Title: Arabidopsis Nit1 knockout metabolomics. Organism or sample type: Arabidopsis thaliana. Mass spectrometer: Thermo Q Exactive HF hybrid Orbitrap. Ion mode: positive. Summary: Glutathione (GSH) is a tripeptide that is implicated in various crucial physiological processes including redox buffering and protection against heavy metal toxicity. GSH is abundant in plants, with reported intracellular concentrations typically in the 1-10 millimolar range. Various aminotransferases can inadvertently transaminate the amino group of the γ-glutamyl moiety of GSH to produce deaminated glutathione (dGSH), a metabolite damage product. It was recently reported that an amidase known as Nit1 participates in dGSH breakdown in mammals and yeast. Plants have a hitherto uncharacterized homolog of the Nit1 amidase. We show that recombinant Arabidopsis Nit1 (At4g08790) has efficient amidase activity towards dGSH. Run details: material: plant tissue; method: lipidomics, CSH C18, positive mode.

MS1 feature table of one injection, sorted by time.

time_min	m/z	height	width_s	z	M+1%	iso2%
5.79	800.6178	1.0e6	4	1	58	7
5.79	537.3958	9.2e5	5	1	33	-
5.79	560.4722	7.6e5	4	1	41	-
5.79	979.6178	7.1e5	4	1	55	22
5.79	769.4874	6.2e5	5	1	55	-
5.79	187.0578	5.6e5	18	-	-	-
5.79	624.6413	4.3e5	3	1	48	-
5.79	770.5709	3.8e6	4	1	51	13
5.79	993.6502	2.6e6	3	1	59	20
5.79	868.6080	1.2e6	4	1	51	19
5.79	540.5357	8.4e5	3	1	43	-
5.79	988.6946	5.8e5	4	1	59	-
5.79	834.6000	5.1e5	3	1	72	-
5.79	562.5181	3.9e5	2	-	-	-
5.80	792.5524	7.5e5	3	1	55	18
5.80	890.5885	3.6e5	5	1	35	-
5.81	814.5351	3.4e5	2	1	43	-
5.82	206.0896	8.8e5	43	-	-	-
5.82	259.1478	3.3e5	13	-	-	-
5.82	451.3578	2.2e6	3	1	46	13
5.82	551.4256	1.1e6	4	1	40	-
5.82	864.5737	6.3e5	5	1	61	-
5.82	367.2679	3.2e5	15	-	-	-
5.83	842.5919	1.9e6	5	1	58	15
5.83	156.1134	1.0e6	27	-	-	-
5.83	478.3900	8.5e5	13	1	36	-
5.83	191.0706	5.4e5	7	-	-	-
5.83	659.5383	3.9e5	4	-	-	-
5.85	629.4555	3.1e6	3	1	44	9
5.85	749.6243	2.3e6	3	1	58	-
5.85	300.1450	1.1e6	59	-	-	-
5.85	258.0980	6.9e5	27	-	-	-
5.85	153.3673	5.8e5	3	-	-	-
5.85	678.6036	5.0e5	3	-	-	-
5.85	308.2078	3.5e5	17	-	-	-
5.85	650.5743	3.4e5	2	-	-	-
5.85	784.6614	2.6e6	3	1	58	20
5.85	335.2583	2.1e6	3	1	24	-
5.85	573.4885	2.0e6	3	1	30	-
5.85	313.2739	1.9e6	3	1	23	-
5.85	789.6167	1.5e6	3	1	52	-
5.85	152.1285	1.5e6	3	-	-	-
5.85	152.1325	9.6e5	3	-	-	-
5.85	671.4401	8.0e5	3	1	47	33
5.85	152.3793	5.9e5	3	-	-	-
5.85	261.2217	4.3e5	3	-	-	-
5.85	152.3832	3.6e5	3	-	-	-
5.85	679.6064	3.6e5	2	-	-	-
5.85	153.3712	3.6e5	3	-	-	-
5.85	697.4553	3.2e5	4	-	-	-
5.86	508.5824	3.5e6	3	1	41	8
5.86	662.5736	3.3e6	3	1	40	13
5.86	617.5148	1.4e6	3	1	46	-
5.86	655.4715	8.5e5	3	1	58	-
5.86	337.2741	8.1e5	3	-	-	-
5.86	158.6324	4.6e5	3	-	-	-
5.86	812.6918	3.4e5	3	-	-	-
5.87	1165.0094	1.3e6	2	1	88	31
5.87	599.5048	4.8e5	3	-	-	-
5.87	661.5517	4.7e5	2	-	-	-
5.87	698.4590	3.8e5	3	1	34	-
5.88	792.6070	5.1e5	4	-	-	-
5.88	863.0117	3.6e5	4	-	-	-
5.89	736.5441	1.4e6	4	1	54	17
5.89	170.1171	4.8e5	4	-	-	-
5.89	166.1114	4.8e5	4	-	-	-
5.89	607.3906	4.8e5	2	-	-	-
5.89	1126.0456	4.6e5	3	1	102	-
5.89	1191.0248	4.6e5	4	1	90	-
5.90	778.5912	2.6e6	4	1	55	18
5.90	707.4921	2.5e6	4	-	-	-
5.90	165.8606	1.0e6	4	-	-	-
5.90	165.8651	7.0e5	4	-	-	-
5.90	574.5179	3.8e6	5	1	39	9
5.90	848.5060	5.3e5	3	1	53	-
5.90	722.5311	4.9e5	4	-	-	-
5.90	731.4921	3.4e5	3	-	-	-
5.91	226.9518	3.4e5	2	-	-	-
5.91	406.7945	3.3e5	3	2	32	-
5.91	701.4108	5.6e5	4	1	68	-
5.92	888.5708	4.0e5	6	-	-	-
5.94	131.1629	1.4e6	5	-	-	-
5.94	214.1451	3.3e5	6	-	-	-
5.94	129.1024	4.3e5	21	-	-	-
5.94	212.0746	3.4e5	14	-	-	-
5.95	313.2741	3.5e6	3	1	23	-
5.95	339.2899	2.9e6	3	1	24	-
5.95	577.5199	2.8e6	3	1	38	10
5.95	802.6419	2.7e6	3	1	50	13
5.95	595.5305	1.2e6	3	-	-	-
5.95	795.5393	9.7e5	4	1	43	23
5.95	209.0811	7.8e5	11	-	-	-
5.95	194.8879	4.1e5	4	-	-	-
5.95	193.6492	3.3e5	3	-	-	-
5.95	612.5578	3.2e5	3	-	-	-
5.96	847.5521	4.9e5	3	1	59	-
5.96	837.5238	4.2e5	4	1	71	43
5.97	792.5538	4.6e5	4	1	49	-
5.97	865.5278	3.6e6	3	1	64	21
5.97	770.5711	2.5e6	3	1	40	13
5.97	437.3464	3.3e5	8	-	-	-
5.98	228.1052	5.7e5	41	-	-	-
5.99	891.5281	2.4e6	4	1	83	35
5.99	931.5206	1.3e6	4	1	67	34
5.99	762.6020	8.8e5	4	1	66	16
5.99	188.0551	5.9e5	16	-	-	-
5.99	596.5290	5.6e5	5	1	61	-
6.00	214.0804	1.3e6	10	-	-	-
6.01	749.6244	3.7e6	4	1	53	17
6.01	660.5579	8.1e5	4	1	44	-
6.01	665.5124	4.6e5	3	1	45	-
6.01	579.5357	4.0e5	2	1	32	-
6.02	925.5341	2.6e6	4	1	69	35
6.02	812.6947	9.0e5	6	1	65	17
6.02	302.1450	7.1e5	9	-	-	-
6.02	947.5163	5.3e5	3	1	68	46
6.02	214.1057	5.1e5	18	-	-	-
6.02	341.3057	4.0e5	5	-	-	-
6.02	214.0709	3.6e5	4	-	-	-
6.02	924.5253	3.3e5	4	-	-	-
6.03	279.1529	6.0e5	5	-	-	-
6.03	214.0320	3.7e5	9	-	-	-
6.04	324.2174	4.0e6	15	1	21	-
6.04	768.5788	2.5e6	4	1	54	14
6.04	413.2668	1.2e6	8	-	-	-
6.04	796.6110	5.6e5	3	1	57	-
6.05	903.5647	1.3e6	4	1	58	20
6.05	436.3426	1.1e6	13	-	-	-
6.05	478.3900	6.7e5	12	-	-	-
6.05	769.4879	5.9e5	9	1	33	-
6.07	810.5994	2.3e6	5	1	43	11
6.07	236.1679	1.7e6	14	-	-	-
6.07	782.6460	9.4e5	4	1	47	-
6.07	764.5314	4.6e5	7	-	-	-
6.07	880.6289	3.8e5	5	-	-	-
6.07	167.0342	3.7e5	5	-	-	-
6.07	811.6732	3.5e5	6	-	-	-
6.08	654.6043	2.3e6	5	1	43	-
6.08	887.7307	9.0e5	5	1	38	-
6.08	767.6346	8.3e5	3	1	71	-
6.08	197.1508	8.0e5	3	-	-	-
6.08	583.4154	6.7e5	4	1	45	-
6.08	840.6467	6.7e5	5	1	32	-
6.08	867.6648	5.8e5	6	-	-	-
6.08	996.7171	5.6e5	3	1	80	99
6.08	210.6643	5.5e5	5	-	-	-
6.08	197.1567	4.7e5	3	-	-	-
6.08	758.5698	4.2e5	3	-	-	-
6.08	197.4017	4.0e5	3	-	-	-
6.08	1001.6719	4.0e5	3	-	-	-
6.08	939.5499	3.9e5	4	-	-	-
6.08	367.2679	3.5e5	12	-	-	-
6.08	210.6707	3.4e5	5	-	-	-
6.08	210.9153	3.2e5	5	-	-	-
6.09	969.6497	2.2e6	4	1	56	19
6.09	964.6960	6.4e5	4	1	61	-
6.09	563.5198	3.2e5	3	-	-	-
6.10	141.0006	4.1e6	12	-	-	-
6.10	131.1625	1.7e6	8	-	-	-
6.10	214.0803	8.7e5	3	-	-	-
6.10	214.1482	3.8e5	15	-	-	-
6.11	805.5812	3.9e6	3	1	44	12
6.11	839.6426	2.6e6	5	-	-	-
6.11	800.6252	2.6e6	4	1	44	11
6.11	366.2644	1.6e6	13	-	-	-
6.11	852.6492	8.4e5	4	1	56	18
6.11	281.1654	8.1e5	42	-	-	-
6.11	828.6559	3.4e5	2	-	-	-
6.11	907.5330	2.3e6	3	1	64	29
6.11	932.6417	3.5e5	3	-	-	-
6.11	551.5518	3.3e5	3	-	-	-
6.12	214.1022	1.1e6	7	-	-	-
6.12	200.0740	7.9e5	59	-	-	-
6.13	891.5285	6.8e5	3	-	-	-
6.13	536.5776	8.2e5	2	1	54	-
6.13	918.5290	4.1e5	2	-	-	-
6.13	551.4259	3.7e5	4	-	-	-
6.13	221.3845	3.2e5	3	-	-	-
6.14	552.4314	4.8e5	3	1	53	-
6.14	568.4283	3.5e5	2	-	-	-
6.16	879.5213	3.3e5	4	-	-	-
6.16	980.6479	4.1e6	6	1	81	-
6.16	995.6696	1.7e6	6	1	55	31
6.16	834.5315	8.4e5	5	1	58	-
6.16	953.6015	7.7e5	5	-	-	-
6.16	983.6506	6.1e5	6	-	-	-
6.16	928.1588	5.3e5	2	-	-	-
6.16	1088.7066	4.9e5	5	-	-	-
6.16	1090.7178	3.7e5	6	-	-	-
6.17	223.6393	3.1e6	6	2	15	-
6.17	223.8823	2.6e6	6	-	-	-
6.17	1008.6813	8.2e5	5	1	99	70
6.17	615.2464	6.0e5	4	-	-	-
6.19	994.6651	2.5e6	6	-	-	-
6.19	982.6512	1.7e6	7	-	-	-
6.19	899.5551	1.1e6	2	-	-	-
6.19	223.1303	7.1e5	4	-	-	-
6.19	954.6064	6.4e5	4	1	36	-
6.19	1089.7111	5.2e5	4	-	-	-
6.19	927.0644	5.0e5	2	-	-	-
